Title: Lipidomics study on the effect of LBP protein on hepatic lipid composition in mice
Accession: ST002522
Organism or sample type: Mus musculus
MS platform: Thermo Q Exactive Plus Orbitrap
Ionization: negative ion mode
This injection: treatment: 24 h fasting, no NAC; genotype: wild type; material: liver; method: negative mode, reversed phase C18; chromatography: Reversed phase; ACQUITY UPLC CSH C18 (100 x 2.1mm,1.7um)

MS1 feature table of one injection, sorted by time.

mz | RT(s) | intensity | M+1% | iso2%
552.163 | 60 | 2.1e5 | - | -
688.285 | 60 | 2.1e5 | - | -
257.077 | 60 | 2.1e5 | - | -
337.095 | 60 | 1.9e5 | - | -
582.272 | 60 | 1.9e5 | - | -
210.945 | 60 | 1.8e5 | - | -
480.099 | 60 | 1.7e5 | - | -
339.110 | 60 | 1.6e5 | - | -
584.291 | 60 | 1.5e5 | - | -
244.059 | 60 | 1.4e5 | - | -
282.028 | 60 | 1.4e5 | - | -
213.149 | 60 | 1.4e5 | - | -
327.969 | 60 | 1.4e5 | - | -
674.366 | 60 | 1.4e5 | - | -
323.088 | 60 | 1.3e5 | - | -
380.082 | 60 | 1.3e5 | - | -
287.001 | 60 | 1.1e5 | - | -
338.991 | 60 | 1.0e5 | - | -
269.044 | 60 | 1.0e5 | - | -
241.083 | 60 | 9.9e4 | - | -
496.274 | 60 | 9.7e4 | - | -
422.953 | 60 | 8.6e4 | - | -
202.108 | 60 | 8.4e4 | - | -
242.078 | 60 | 8.3e4 | - | -
421.137 | 60 | 8.2e4 | - | -
283.155 | 60 | 7.7e4 | - | -
408.131 | 60 | 7.6e4 | - | -
351.055 | 60 | 6.4e4 | - | -
589.220 | 60 | 6.4e4 | - | -
229.108 | 60 | 5.7e4 | - | -
498.290 | 61 | 1.0e6 | 35 | -
219.013 | 61 | 5.3e5 | - | -
278.093 | 61 | 4.4e5 | - | -
328.107 | 61 | 3.6e5 | - | -
333.094 | 61 | 3.3e5 | - | -
220.082 | 61 | 2.5e5 | - | -
630.282 | 61 | 2.4e5 | - | -
259.982 | 61 | 2.0e5 | - | -
203.018 | 61 | 2.0e5 | - | -
798.372 | 61 | 1.8e5 | 54 | -
351.035 | 61 | 1.6e5 | - | -
248.078 | 61 | 1.4e5 | - | -
691.334 | 61 | 1.4e5 | - | -
411.931 | 61 | 1.3e5 | - | -
503.177 | 61 | 1.3e5 | - | -
702.285 | 61 | 1.2e5 | 46 | -
343.943 | 61 | 1.2e5 | - | -
227.140 | 61 | 1.2e5 | - | -
261.978 | 61 | 1.2e5 | - | -
320.116 | 61 | 1.2e5 | - | -
379.037 | 61 | 1.1e5 | - | -
207.968 | 61 | 1.1e5 | - | -
213.113 | 61 | 1.1e5 | - | -
373.259 | 61 | 9.0e4 | - | -
534.158 | 61 | 8.6e4 | - | -
203.082 | 61 | 7.3e4 | - | -
330.117 | 61 | 7.2e4 | - | -
228.160 | 61 | 7.2e4 | - | -
429.214 | 61 | 6.7e4 | - | -
566.278 | 61 | 6.7e4 | - | -
292.140 | 61 | 6.6e4 | - | -
221.081 | 61 | 5.8e4 | - | -
484.176 | 63 | 9.5e5 | 26 | -
620.298 | 63 | 9.2e5 | 30 | -
297.113 | 63 | 8.6e5 | 23 | -
404.186 | 63 | 5.3e5 | 26 | -
684.394 | 63 | 5.1e5 | 39 | -
438.170 | 63 | 4.8e5 | - | -
266.088 | 63 | 4.6e5 | - | -
374.175 | 63 | 3.7e5 | 18 | -
574.292 | 63 | 3.7e5 | 27 | -
362.208 | 63 | 3.6e5 | - | -
545.276 | 63 | 3.5e5 | 37 | -
283.061 | 63 | 3.4e5 | 17 | -
516.305 | 63 | 3.4e5 | - | -
344.134 | 63 | 3.1e5 | - | -
277.123 | 63 | 2.8e5 | - | -
417.235 | 63 | 2.6e5 | - | -
255.066 | 63 | 2.6e5 | - | -
408.214 | 63 | 2.5e5 | - | -
300.102 | 63 | 2.4e5 | - | -
470.298 | 63 | 2.3e5 | - | -
294.084 | 63 | 2.3e5 | - | -
549.308 | 63 | 2.0e5 | 27 | -
335.111 | 63 | 1.9e5 | - | -
248.054 | 63 | 1.9e5 | - | -
307.084 | 63 | 1.8e5 | - | -
624.326 | 63 | 1.7e5 | - | -
578.320 | 63 | 1.7e5 | - | -
588.308 | 63 | 1.6e5 | - | -
552.214 | 63 | 1.6e5 | - | -
248.961 | 63 | 1.5e5 | - | -
302.099 | 63 | 1.5e5 | - | -
369.239 | 63 | 1.5e5 | - | -
303.083 | 63 | 1.4e5 | - | -
343.140 | 63 | 1.4e5 | - | -
638.389 | 63 | 1.4e5 | - | -
542.301 | 63 | 1.3e5 | - | -
338.143 | 63 | 1.3e5 | - | -
332.128 | 63 | 1.3e5 | - | -
277.073 | 63 | 1.3e5 | - | -
475.219 | 63 | 1.2e5 | - | -
495.245 | 63 | 1.2e5 | - | -
253.050 | 63 | 1.2e5 | - | -
431.251 | 63 | 1.2e5 | - | -
297.134 | 63 | 1.1e5 | - | -
378.134 | 63 | 1.1e5 | - | -
271.070 | 63 | 1.1e5 | - | -
487.182 | 63 | 1.0e5 | - | -
314.208 | 63 | 1.0e5 | - | -
380.158 | 63 | 1.0e5 | - | -
316.948 | 63 | 1.0e5 | - | -
477.236 | 63 | 1.0e5 | - | -
310.114 | 63 | 9.3e4 | - | -
395.011 | 63 | 9.3e4 | - | -
553.287 | 63 | 9.3e4 | - | -
231.123 | 63 | 9.2e4 | - | -
463.240 | 63 | 8.8e4 | - | -
359.917 | 63 | 8.7e4 | - | -
419.230 | 63 | 8.5e4 | - | -
386.176 | 63 | 8.5e4 | - | -
475.240 | 63 | 8.0e4 | - | -
505.191 | 63 | 7.9e4 | - | -
447.245 | 63 | 7.9e4 | - | -
598.246 | 63 | 7.6e4 | - | -
318.203 | 63 | 7.5e4 | - | -
498.930 | 63 | 7.3e4 | - | -
598.220 | 63 | 7.0e4 | - | -
613.264 | 63 | 6.9e4 | - | -
489.198 | 63 | 6.7e4 | - | -
491.214 | 63 | 6.5e4 | - | -
437.217 | 63 | 6.5e4 | - | -
400.909 | 63 | 6.4e4 | - | -
495.892 | 63 | 6.4e4 | - | -
379.174 | 63 | 6.3e4 | - | -
275.107 | 63 | 6.2e4 | - | -
425.241 | 63 | 6.1e4 | - | -
214.144 | 63 | 6.0e4 | - | -
281.139 | 63 | 5.8e4 | - | -
234.987 | 63 | 5.8e4 | - | -
470.146 | 63 | 5.7e4 | - | -
507.281 | 63 | 5.3e4 | - | -
242.176 | 64 | 7.8e5 | 14 | -
547.292 | 64 | 2.8e5 | 34 | -
374.266 | 64 | 2.7e5 | - | -
232.059 | 64 | 2.6e5 | - | -
216.031 | 64 | 2.4e5 | - | -
281.045 | 64 | 2.3e5 | - | -
450.224 | 64 | 2.3e5 | - | -
393.229 | 64 | 2.1e5 | 23 | -
317.154 | 64 | 1.9e5 | - | -
420.181 | 64 | 1.9e5 | - | -
264.934 | 64 | 1.6e5 | - | -
265.144 | 64 | 1.5e5 | - | -
404.218 | 64 | 1.5e5 | - | -
263.097 | 64 | 1.5e5 | - | -
257.082 | 64 | 1.4e5 | - | -
473.298 | 64 | 1.3e5 | - | -
389.196 | 64 | 1.2e5 | - | -
427.905 | 64 | 1.2e5 | - | -
332.922 | 64 | 1.2e5 | - | -
296.114 | 64 | 1.1e5 | - | -
627.373 | 64 | 1.0e5 | - | -
484.871 | 64 | 9.7e4 | - | -
287.044 | 64 | 9.1e4 | - | -
299.099 | 64 | 8.4e4 | - | -
367.212 | 64 | 8.1e4 | - | -
332.219 | 64 | 7.8e4 | - | -
488.273 | 64 | 7.6e4 | - | -
363.159 | 64 | 7.5e4 | - | -
381.116 | 64 | 7.5e4 | - | -
361.202 | 64 | 6.3e4 | - | -
510.228 | 64 | 6.1e4 | - | -
579.855 | 64 | 6.1e4 | - | -
715.436 | 64 | 6.1e4 | - | -
431.230 | 64 | 6.0e4 | - | -
408.159 | 64 | 5.5e4 | - | -
564.203 | 64 | 5.4e4 | - | -
267.066 | 66 | 7.0e5 | 21 | -
391.213 | 66 | 5.4e5 | 21 | -
425.302 | 66 | 2.3e5 | 30 | -
601.300 | 66 | 2.2e5 | 27 | -
301.108 | 66 | 2.2e5 | - | -
369.228 | 66 | 2.1e5 | 32 | -
327.033 | 66 | 1.5e5 | - | -
348.896 | 66 | 1.4e5 | - | -
313.202 | 66 | 1.2e5 | - | -
264.028 | 66 | 1.2e5 | - | -
659.253 | 66 | 1.0e5 | 50 | -
377.197 | 66 | 9.5e4 | - | -
558.284 | 66 | 9.4e4 | - | -
584.807 | 66 | 9.0e4 | - | -
568.833 | 66 | 8.1e4 | - | -
427.197 | 66 | 6.7e4 | - | -
416.240 | 66 | 6.2e4 | - | -
523.283 | 66 | 5.5e4 | - | -
636.358 | 66 | 5.5e4 | - | -
612.320 | 66 | 5.4e4 | - | -
475.268 | 67 | 1.8e5 | 32 | -
531.298 | 67 | 1.7e5 | 48 | -
253.087 | 67 | 1.6e5 | - | -
232.043 | 67 | 1.6e5 | - | -
426.146 | 67 | 1.5e5 | - | -
280.908 | 67 | 1.2e5 | - | -
413.218 | 67 | 1.1e5 | - | -
500.845 | 67 | 1.1e5 | - | -
647.290 | 67 | 1.1e5 | 45 | -
577.338 | 67 | 1.1e5 | - | -
432.857 | 67 | 1.1e5 | - | -
416.883 | 67 | 8.8e4 | - | -
285.113 | 67 | 6.4e4 | - | -
413.195 | 67 | 5.8e4 | - | -
513.343 | 67 | 5.7e4 | - | -
491.241 | 68 | 3.1e5 | 27 | -
267.160 | 68 | 1.3e5 | - | -
516.818 | 68 | 1.2e5 | - | -
539.280 | 68 | 1.2e5 | - | -
487.307 | 68 | 1.1e5 | - | -
679.370 | 68 | 5.6e4 | - | -
420.250 | 70 | 3.8e5 | 25 | -
451.270 | 70 | 2.9e5 | 34 | -
374.245 | 70 | 2.2e5 | 22 | -
405.264 | 70 | 1.4e5 | - | -
364.869 | 70 | 1.1e5 | - | -
448.831 | 70 | 8.2e4 | - | -
488.240 | 70 | 7.2e4 | - | -
532.792 | 70 | 6.5e4 | - | -
497.293 | 70 | 5.7e4 | - | -
534.228 | 71 | 9.8e5 | 34 | 8
353.233 | 71 | 3.4e5 | 26 | -
236.078 | 71 | 3.4e5 | - | -
371.023 | 71 | 2.5e5 | 17 | -
540.273 | 71 | 2.0e5 | 32 | -
351.218 | 71 | 1.7e5 | - | -
377.233 | 71 | 1.3e5 | 31 | -
331.191 | 71 | 1.2e5 | - | -
327.218 | 71 | 1.1e5 | - | -
628.326 | 71 | 1.1e5 | 45 | -
349.202 | 71 | 9.7e4 | - | -
580.326 | 71 | 9.2e4 | - | -
600.780 | 71 | 7.8e4 | - | -
356.190 | 71 | 7.5e4 | - | -
604.327 | 71 | 6.5e4 | - | -
296.882 | 71 | 6.3e4 | - | -
409.186 | 71 | 5.9e4 | - | -
569.311 | 71 | 5.5e4 | - | -
644.322 | 71 | 5.5e4 | - | -
407.280 | 72 | 1.0e6 | 26 | 5
499.307 | 72 | 9.9e5 | 37 | -
501.323 | 72 | 4.3e5 | 39 | -
267.114 | 72 | 4.1e5 | 15 | -
309.171 | 72 | 1.6e5 | 23 | -
395.244 | 72 | 1.1e5 | - | -
304.047 | 72 | 1.0e5 | - | -
445.296 | 72 | 9.6e4 | - | -
333.207 | 72 | 9.3e4 | - | -
567.293 | 72 | 8.9e4 | - | -
513.122 | 72 | 8.2e4 | 35 | -
382.206 | 72 | 7.3e4 | 34 | -
332.190 | 72 | 7.1e4 | - | -
329.176 | 72 | 6.8e4 | - | -
295.025 | 72 | 6.5e4 | - | -
375.218 | 72 | 6.4e4 | - | -
668.768 | 72 | 6.0e4 | - | -
395.207 | 72 | 5.5e4 | - | -
431.184 | 74 | 3.1e5 | 22 | -
236.105 | 74 | 2.1e5 | - | -
371.244 | 74 | 2.0e5 | 18 | -
459.202 | 74 | 1.3e5 | 30 | -
358.206 | 74 | 1.3e5 | 24 | -
497.348 | 74 | 7.8e4 | 35 | -
396.994 | 74 | 7.7e4 | - | -
601.248 | 74 | 6.1e4 | 52 | -
255.160 | 74 | 5.8e4 | - | -
311.223 | 75 | 7.4e5 | 19 | -
239.129 | 75 | 7.3e5 | 16 | -
265.148 | 75 | 7.0e5 | 15 | 5
221.154 | 75 | 1.5e5 | - | -
397.223 | 75 | 1.0e5 | 26 | -
307.191 | 75 | 5.7e4 | - | -
243.160 | 75 | 5.5e4 | - | -
335.223 | 77 | 4.1e5 | 20 | -
408.222 | 77 | 4.0e5 | 24 | -
257.176 | 77 | 1.4e5 | - | -
267.196 | 77 | 1.3e5 | - | -
477.322 | 77 | 9.1e4 | - | -
297.153 | 77 | 7.9e4 | - | -
263.165 | 77 | 5.3e4 | - | -
287.223 | 78 | 1.4e5 | - | -
578.311 | 78 | 1.1e5 | - | -
372.185 | 78 | 1.0e5 | - | -
363.244 | 78 | 5.7e4 | - | -
397.200 | 78 | 5.4e4 | - | -
384.221 | 79 | 7.1e5 | 23 | 4
517.317 | 79 | 2.2e5 | 33 | -
213.149 | 79 | 1.4e5 | - | -
1124.377 | 79 | 6.8e4 | - | -
516.273 | 79 | 6.7e4 | - | -
581.328 | 79 | 6.1e4 | - | -
334.206 | 79 | 5.5e4 | - | -
666.060 | 81 | 1.0e6 | 48 | 15
311.169 | 81 | 4.1e5 | 19 | -
481.365 | 81 | 1.8e5 | - | -
703.251 | 81 | 1.4e5 | 31 | -
643.289 | 81 | 1.3e5 | 34 | -
1122.379 | 81 | 6.1e4 | - | -
664.066 | 81 | 6.0e4 | - | -
461.164 | 81 | 5.8e4 | - | -
310.924 | 81 | 5.7e4 | - | -
1126.375 | 81 | 5.7e4 | - | -
610.316 | 82 | 9.0e5 | 32 | -
309.207 | 82 | 2.3e5 | - | -
356.914 | 82 | 2.3e5 | 29 | -
560.300 | 82 | 5.6e4 | - | -
432.221 | 83 | 3.2e5 | - | -
595.343 | 83 | 3.2e5 | 46 | 12
687.276 | 83 | 1.0e5 | - | -
413.164 | 83 | 6.4e4 | - | -
645.304 | 83 | 5.6e4 | - | -
265.123 | 85 | 3.6e5 | - | -
595.290 | 85 | 3.5e5 | - | -
555.273 | 85 | 3.0e5 | - | -
447.312 | 85 | 1.8e5 | 30 | -
470.199 | 85 | 9.0e4 | - | -
243.196 | 85 | 6.9e4 | - | -
421.226 | 85 | 6.8e4 | - | -
586.316 | 86 | 8.9e5 | 31 | 5
536.299 | 86 | 3.8e5 | - | -
279.196 | 86 | 1.8e5 | 22 | -
325.202 | 86 | 6.4e4 | - | -
434.237 | 87 | 9.5e5 | 31 | 3
360.221 | 87 | 8.3e5 | 23 | -
239.165 | 87 | 4.6e5 | 14 | -
285.207 | 87 | 4.3e5 | - | -
363.254 | 87 | 3.8e5 | 21 | -
454.225 | 87 | 2.0e5 | - | -
630.303 | 87 | 1.1e5 | - | -
325.184 | 89 | 1.0e6 | - | -
251.165 | 89 | 9.5e5 | - | -
696.293 | 89 | 9.0e5 | 39 | -
315.254 | 89 | 7.6e5 | 28 | -
483.312 | 89 | 4.4e5 | - | -
531.273 | 89 | 3.4e5 | - | -
215.165 | 89 | 2.9e5 | - | -
443.153 | 89 | 2.3e5 | - | -
359.223 | 89 | 2.0e5 | - | -
502.294 | 89 | 1.9e5 | - | -
686.331 | 90 | 6.1e5 | - | -
317.212 | 90 | 5.0e5 | - | -
608.240 | 90 | 4.9e5 | - | -
593.271 | 90 | 4.4e5 | - | -
449.327 | 90 | 4.0e5 | - | -
653.302 | 90 | 3.8e5 | - | -
341.212 | 90 | 3.5e5 | - | -
233.154 | 90 | 3.2e5 | - | -
726.308 | 90 | 3.2e5 | - | -
742.288 | 90 | 2.4e5 | - | -
293.212 | 91 | 8.0e5 | - | -
341.179 | 91 | 4.5e5 | - | -
436.253 | 91 | 3.6e5 | - | -
283.192 | 93 | 7.8e5 | - | -
241.181 | 93 | 4.3e5 | - | -
676.312 | 94 | 7.1e5 | - | -
524.064 | 94 | 5.8e5 | - | -
395.153 | 94 | 4.3e5 | - | -
768.348 | 95 | 9.8e5 | 67 | -
412.253 | 95 | 3.7e5 | - | -
744.348 | 97 | 6.4e5 | - | -
524.498 | 97 | 5.8e5 | - | -
301.218 | 98 | 7.5e5 | - | -
571.289 | 99 | 6.4e5 | - | -
267.197 | 101 | 6.7e5 | - | -
345.243 | 101 | 3.6e5 | - | -
279.233 | 103 | 9.9e5 | - | -
977.565 | 103 | 7.2e5 | - | -
297.243 | 103 | 5.0e5 | - | -
340.203 | 103 | 2.4e5 | - | -
720.348 | 103 | 2.2e5 | - | -
355.195 | 105 | 5.6e5 | - | -
597.306 | 105 | 3.6e5 | - | -
528.272 | 105 | 3.4e5 | - | -
568.267 | 106 | 1.1e6 | 30 | -
995.611 | 106 | 7.3e5 | 66 | -
535.304 | 106 | 4.1e5 | - | -
414.266 | 106 | 3.7e5 | - | -
658.334 | 106 | 2.7e5 | - | -
476.319 | 107 | 2.6e5 | - | -
334.239 | 107 | 1.6e5 | - | -
544.267 | 108 | 6.5e5 | - | -
395.153 | 108 | 1.4e5 | - | -
552.331 | 110 | 9.9e5 | 27 | -
438.263 | 110 | 4.4e5 | - | -
390.265 | 110 | 3.7e5 | - | -
489.278 | 111 | 9.9e5 | 31 | -
473.282 | 111 | 5.7e5 | 38 | -
367.268 | 111 | 2.7e5 | - | -
318.215 | 111 | 1.3e5 | - | -
393.138 | 111 | 1.1e5 | - | -
243.062 | 112 | 4.6e5 | - | -
423.252 | 112 | 1.9e5 | - | -
